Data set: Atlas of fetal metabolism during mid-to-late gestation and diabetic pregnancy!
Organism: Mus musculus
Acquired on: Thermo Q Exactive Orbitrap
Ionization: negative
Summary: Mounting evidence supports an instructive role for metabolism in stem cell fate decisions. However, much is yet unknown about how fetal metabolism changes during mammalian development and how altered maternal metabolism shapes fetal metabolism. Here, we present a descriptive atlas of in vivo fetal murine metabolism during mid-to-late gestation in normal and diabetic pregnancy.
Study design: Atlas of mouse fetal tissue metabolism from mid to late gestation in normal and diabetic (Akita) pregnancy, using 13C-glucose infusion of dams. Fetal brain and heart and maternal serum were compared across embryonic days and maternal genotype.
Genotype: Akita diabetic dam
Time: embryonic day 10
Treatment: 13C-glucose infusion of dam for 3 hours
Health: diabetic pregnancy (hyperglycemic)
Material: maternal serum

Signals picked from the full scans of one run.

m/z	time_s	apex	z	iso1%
363.970	404	3.9e4	-	-
356.856	404	3.7e4	-	-
317.049	404	2.9e4	-	-
138.874	407	5.3e5	-	-
223.067	407	5.1e5	-	-
136.876	407	4.9e5	-	-
286.911	407	3.7e5	-	-
182.823	407	3.7e5	-	-
247.092	407	2.8e5	-	-
260.996	407	2.8e5	1	15
209.933	407	2.6e5	-	-
290.005	407	1.9e5	-	-
225.064	407	1.9e5	-	-
140.871	407	1.7e5	-	-
189.087	407	1.6e5	-	-
180.826	407	1.6e5	-	-
184.821	407	1.6e5	-	-
288.908	407	1.5e5	-	-
362.954	407	1.4e5	-	-
361.005	407	1.4e5	-	-
181.070	407	1.3e5	-	-
285.044	407	1.2e5	-	-
650.135	407	1.2e5	-	-
364.952	407	1.1e5	-	-
220.057	407	1.1e5	-	-
214.047	407	1.0e5	-	-
211.930	407	1.0e5	-	-
273.100	407	1.0e5	-	-
252.940	407	1.0e5	-	-
196.832	407	9.9e4	-	-
198.953	407	9.0e4	-	-
157.013	407	8.9e4	-	-
236.076	407	8.9e4	-	-
220.067	407	8.0e4	-	-
349.961	407	7.5e4	-	-
157.088	407	7.4e4	-	-
132.065	407	6.4e4	-	-
222.064	407	6.3e4	-	-
291.083	407	6.2e4	-	-
289.069	407	6.0e4	-	-
212.927	407	5.7e4	-	-
80.923	407	5.0e4	-	-
132.945	407	4.9e4	-	-
213.076	407	3.7e4	-	-
366.048	410	4.8e5	-	-
368.046	410	4.4e5	-	-
283.029	410	4.4e5	1	16
253.102	410	4.3e5	-	-
262.994	410	4.2e5	-	-
251.095	410	3.7e5	-	-
286.069	410	3.5e5	-	-
170.832	410	3.4e5	-	-
330.018	410	3.4e5	1	37
252.099	410	3.1e5	-	-
292.089	410	2.9e5	-	-
160.060	410	2.7e5	-	-
285.119	410	2.6e5	-	-
338.036	410	2.5e5	-	-
96.957	410	2.5e5	-	-
336.038	410	2.3e5	-	-
96.977	410	2.0e5	-	-
292.003	410	1.9e5	-	-
162.067	410	1.8e5	-	-
289.079	410	1.8e5	-	-
316.079	410	1.6e5	-	-
96.972	410	1.6e5	-	-
335.026	410	1.5e5	-	-
364.032	410	1.5e5	-	-
322.099	410	1.5e5	-	-
333.028	410	1.4e5	-	-
110.974	410	1.4e5	-	-
254.106	410	1.4e5	-	-
287.072	410	1.4e5	-	-
255.109	410	1.3e5	-	-
334.022	410	1.2e5	-	-
288.066	410	1.2e5	-	-
288.075	410	1.1e5	-	-
333.019	410	1.1e5	-	-
348.086	410	1.0e5	-	-
365.036	410	1.0e5	-	-
282.032	410	9.9e4	-	-
132.056	410	9.5e4	-	-
294.086	410	9.3e4	-	-
285.060	410	9.1e4	-	-
194.835	410	6.6e4	-	-
317.082	410	6.0e4	-	-
216.086	410	4.6e4	-	-
308.097	413	4.5e5	1	22
319.005	413	4.2e5	1	29
325.025	413	2.6e5	-	-
96.943	413	2.6e5	-	-
168.835	413	2.1e5	-	-
172.828	413	1.7e5	-	-
289.049	413	1.5e5	-	-
259.123	413	1.5e5	-	-
72.942	413	1.3e5	-	-
318.008	413	1.1e5	-	-
98.939	413	1.1e5	-	-
327.022	413	9.8e4	-	-
338.061	413	9.1e4	-	-
157.029	413	7.6e4	-	-
189.075	413	5.9e4	-	-
181.027	413	5.7e4	-	-
263.998	416	4.6e5	-	-
114.029	416	2.7e5	-	-
214.989	416	2.6e5	-	-
218.940	416	2.2e5	-	-
221.007	416	1.8e5	-	-
304.015	416	1.7e5	-	-
147.039	416	1.6e5	-	-
233.077	416	1.5e5	-	-
257.053	416	1.3e5	-	-
299.023	416	1.3e5	-	-
217.074	416	1.3e5	-	-
158.032	416	1.3e5	-	-
220.936	416	1.1e5	-	-
351.056	416	9.6e4	-	-
216.985	416	8.1e4	-	-
70.945	416	7.3e4	-	-
154.879	416	6.1e4	-	-
308.929	416	5.3e4	-	-
215.023	419	5.4e5	-	-
265.996	419	5.1e5	-	-
217.064	419	3.0e5	-	-
195.078	419	3.0e5	-	-
133.050	419	2.8e5	-	-
216.069	419	2.7e5	-	-
96.993	419	2.3e5	-	-
223.084	419	2.3e5	-	-
91.029	419	2.2e5	-	-
196.063	419	1.8e5	-	-
152.882	419	1.7e5	-	-
150.885	419	1.7e5	-	-
161.008	419	1.4e5	-	-
96.920	419	1.3e5	-	-
235.985	419	1.2e5	-	-
233.987	419	1.2e5	-	-
176.055	419	1.0e5	-	-
102.018	419	1.0e5	-	-
196.084	419	8.3e4	-	-
263.074	419	8.0e4	-	-
209.029	419	8.0e4	-	-
276.974	419	7.6e4	-	-
134.893	419	7.6e4	-	-
185.011	419	7.2e4	-	-
96.981	419	5.7e4	-	-
96.958	422	2.5e5	-	-
212.019	422	2.2e5	-	-
223.137	422	2.1e5	-	-
288.119	422	1.7e5	-	-
177.039	422	1.5e5	-	-
222.962	422	1.3e5	-	-
108.900	422	1.2e5	-	-
110.897	422	1.1e5	-	-
203.074	422	8.5e4	-	-
274.976	422	8.3e4	-	-
159.065	422	8.2e4	-	-
289.061	422	8.0e4	-	-
142.049	422	6.1e4	-	-
214.950	425	5.4e5	1	25
292.071	425	4.9e5	-	-
221.090	425	4.5e5	-	-
195.019	425	4.1e5	-	-
387.111	425	3.5e5	-	-
381.133	425	3.4e5	-	-
375.113	425	3.1e5	-	-
216.001	425	3.1e5	-	-
382.102	425	3.0e5	-	-
223.011	425	2.8e5	-	-
195.059	425	2.8e5	-	-
316.113	425	2.7e5	1	35
392.128	425	2.5e5	-	-
215.074	425	2.4e5	-	-
195.040	425	2.4e5	-	-
190.037	425	2.3e5	-	-
322.134	425	2.1e5	-	-
195.082	425	2.0e5	-	-
194.979	425	2.0e5	-	-
388.123	425	2.0e5	-	-
388.114	425	1.9e5	-	-
376.116	425	1.9e5	-	-
395.138	425	1.8e5	-	-
218.005	425	1.8e5	-	-
221.096	425	1.8e5	-	-
280.063	425	1.7e5	-	-
242.079	425	1.7e5	-	-
217.123	425	1.6e5	-	-
378.122	425	1.5e5	-	-
115.002	425	1.5e5	-	-
377.119	425	1.5e5	-	-
196.023	425	1.3e5	-	-
195.087	425	1.0e5	-	-
275.053	425	9.6e4	-	-
214.016	425	8.8e4	-	-
379.126	425	6.8e4	-	-
220.013	425	6.5e4	-	-
217.946	425	5.9e4	-	-
195.014	425	5.7e4	-	-
217.081	425	5.1e4	-	-
221.084	428	4.2e5	-	-
121.040	428	3.5e5	-	-
225.053	428	3.1e5	-	-
318.040	428	2.6e5	1	34
217.112	428	2.3e5	-	-
217.061	428	1.9e5	-	-
293.009	428	1.9e5	-	-
324.060	428	1.8e5	-	-
194.976	428	1.8e5	-	-
223.037	428	1.7e5	-	-
217.121	428	1.6e5	-	-
155.058	428	1.5e5	-	-
195.042	428	1.5e5	-	-
221.076	428	1.3e5	-	-
185.110	428	1.1e5	-	-
217.956	428	1.1e5	-	-
409.100	428	1.0e5	-	-
145.049	428	5.9e4	-	-
221.013	431	4.9e5	-	-
334.124	431	4.2e5	-	-
318.094	431	3.7e5	-	-
217.071	431	2.4e5	-	-
215.018	431	2.4e5	-	-
282.050	431	2.4e5	-	-
171.005	431	2.1e5	-	-
285.074	431	1.6e5	-	-
218.076	431	1.6e5	-	-
335.128	431	1.6e5	-	-
223.039	431	1.4e5	-	-
299.029	431	1.3e5	-	-
154.081	431	1.2e5	-	-
233.042	431	8.0e4	-	-
218.066	431	7.8e4	-	-
436.156	431	7.7e4	-	-
220.083	431	7.7e4	-	-
229.082	431	7.7e4	-	-
218.999	431	6.4e4	-	-
220.962	434	5.5e5	-	-
130.049	434	4.5e5	-	-
407.078	434	3.8e5	-	-
340.144	434	3.0e5	-	-
279.076	434	2.8e5	-	-
216.942	434	2.4e5	-	-
215.949	434	2.1e5	-	-
222.958	434	1.8e5	-	-
336.131	434	1.1e5	-	-
72.992	434	1.1e5	-	-
298.113	434	1.1e5	-	-
141.015	434	1.1e5	-	-
183.028	434	1.0e5	-	-
401.115	434	6.6e4	-	-
90.017	437	4.7e5	-	-
166.061	437	3.0e5	-	-
413.098	437	2.4e5	-	-
123.984	437	2.4e5	-	-
277.057	437	2.3e5	-	-
86.031	437	2.2e5	-	-
131.043	437	1.9e5	-	-
92.042	437	1.4e5	-	-
221.030	437	1.3e5	-	-
206.009	437	1.1e5	-	-
76.038	437	1.1e5	-	-
135.046	437	1.1e5	-	-
299.097	437	1.1e5	-	-
185.141	437	1.0e5	-	-
462.126	437	8.9e4	-	-
215.079	437	7.9e4	-	-
224.068	437	7.2e4	-	-
117.036	440	5.4e5	-	-
100.029	440	5.0e5	-	-
433.131	440	4.7e5	-	-
505.104	440	4.3e5	-	-
91.049	440	4.0e5	-	-
370.154	440	3.9e5	-	-
434.134	440	3.7e5	-	-
511.158	440	2.1e5	-	-
179.080	440	1.7e5	-	-
187.071	440	1.6e5	-	-
89.033	440	1.5e5	-	-
179.118	440	1.5e5	-	-
152.054	440	1.5e5	-	-
436.141	440	1.5e5	-	-
134.043	440	1.5e5	-	-
386.145	440	1.4e5	-	-
92.023	440	1.4e5	-	-
92.056	440	1.3e5	-	-
87.026	440	1.3e5	-	-
636.172	440	1.2e5	-	-
223.064	440	1.2e5	-	-
221.005	440	1.2e5	-	-
437.144	440	1.1e5	-	-
153.057	440	9.8e4	-	-
113.010	440	9.5e4	-	-
225.060	440	9.3e4	-	-
225.071	440	8.9e4	-	-
84.016	440	8.6e4	-	-
101.034	440	8.1e4	-	-
118.026	440	7.6e4	-	-
123.986	443	5.5e5	-	-
145.013	443	3.1e5	-	-
630.118	443	2.4e5	-	-
353.094	443	2.4e5	-	-
435.138	443	2.3e5	-	-
83.012	443	2.2e5	-	-
151.051	443	2.1e5	-	-
294.028	443	2.0e5	-	-
145.105	443	2.0e5	-	-
96.016	443	1.9e5	-	-
165.057	443	1.6e5	-	-
99.007	443	1.3e5	-	-
749.077	443	1.2e5	-	-
374.035	443	1.2e5	-	-
88.011	443	1.1e5	-	-
74.998	443	9.8e4	-	-
755.133	443	9.8e4	-	-
103.021	443	9.1e4	-	-
303.111	443	8.8e4	-	-
527.085	443	8.7e4	-	-
120.055	443	7.1e4	-	-
390.142	443	7.0e4	-	-
71.019	443	7.0e4	-	-
493.121	443	6.5e4	-	-
494.124	443	6.2e4	-	-
132.037	446	3.9e5	-	-
222.061	446	3.5e5	-	-
133.040	446	3.2e5	-	-
378.148	446	2.7e5	-	-
145.053	446	2.7e5	-	-
150.047	446	2.6e5	-	-
624.063	446	2.3e5	-	-
187.079	446	2.1e5	-	-
89.032	446	1.8e5	-	-
178.991	446	1.7e5	-	-
89.000	446	1.6e5	-	-
382.047	446	1.4e5	-	-
87.035	446	1.4e5	-	-
97.019	446	1.3e5	-	-
92.009	446	1.3e5	-	-
185.008	446	1.2e5	-	-
77.014	446	1.1e5	-	-
97.028	446	1.0e5	-	-
138.018	446	9.8e4	-	-
106.979	446	8.9e4	-	-
112.991	446	8.1e4	-	-
194.028	446	7.8e4	-	-
119.047	446	7.4e4	-	-
94.037	446	6.7e4	-	-
408.143	446	6.3e4	-	-
145.078	449	4.1e5	-	-
124.026	449	3.7e5	-	-
372.119	449	3.5e5	-	-
145.054	449	3.2e5	-	-
173.044	449	2.5e5	-	-
145.108	449	2.3e5	-	-
103.997	449	2.1e5	-	-
148.050	449	2.0e5	-	-
112.050	449	1.8e5	-	-
73.028	449	1.7e5	-	-
179.028	449	1.7e5	-	-
308.072	449	1.7e5	-	-
521.030	449	1.6e5	-	-
552.187	449	1.6e5	-	-
286.977	449	1.4e5	-	-
115.038	449	1.4e5	-	-
272.999	449	1.4e5	-	-
173.007	449	1.3e5	-	-
388.067	449	1.1e5	-	-
417.186	449	1.0e5	-	-
501.045	449	9.7e4	-	-
565.226	449	8.5e4	-	-
310.030	449	8.0e4	-	-
140.070	449	6.6e4	-	-
74.015	449	5.5e4	-	-
270.075	452	5.3e5	-	-
553.186	452	4.8e5	-	-
146.058	452	3.5e5	-	-
554.189	452	3.3e5	-	-
559.206	452	3.3e5	1	33
335.094	452	3.3e5	-	-
242.050	452	3.3e5	-	-
113.034	452	2.7e5	-	-
248.071	452	2.3e5	-	-
547.166	452	2.2e5	-	-
556.196	452	2.2e5	-	-
89.014	452	2.1e5	-	-
549.173	452	2.0e5	-	-
498.138	452	1.9e5	-	-
391.101	452	1.8e5	-	-
550.177	452	1.8e5	-	-
548.170	452	1.6e5	-	-
191.055	452	1.4e5	-	-
147.047	452	1.4e5	-	-
129.037	452	1.4e5	-	-
471.068	452	1.3e5	-	-
557.200	452	1.3e5	-	-
253.055	452	1.3e5	-	-
492.118	452	1.2e5	-	-
551.180	452	1.1e5	-	-
396.016	452	9.7e4	-	-
317.128	455	5.2e5	-	-
267.090	455	5.0e5	-	-
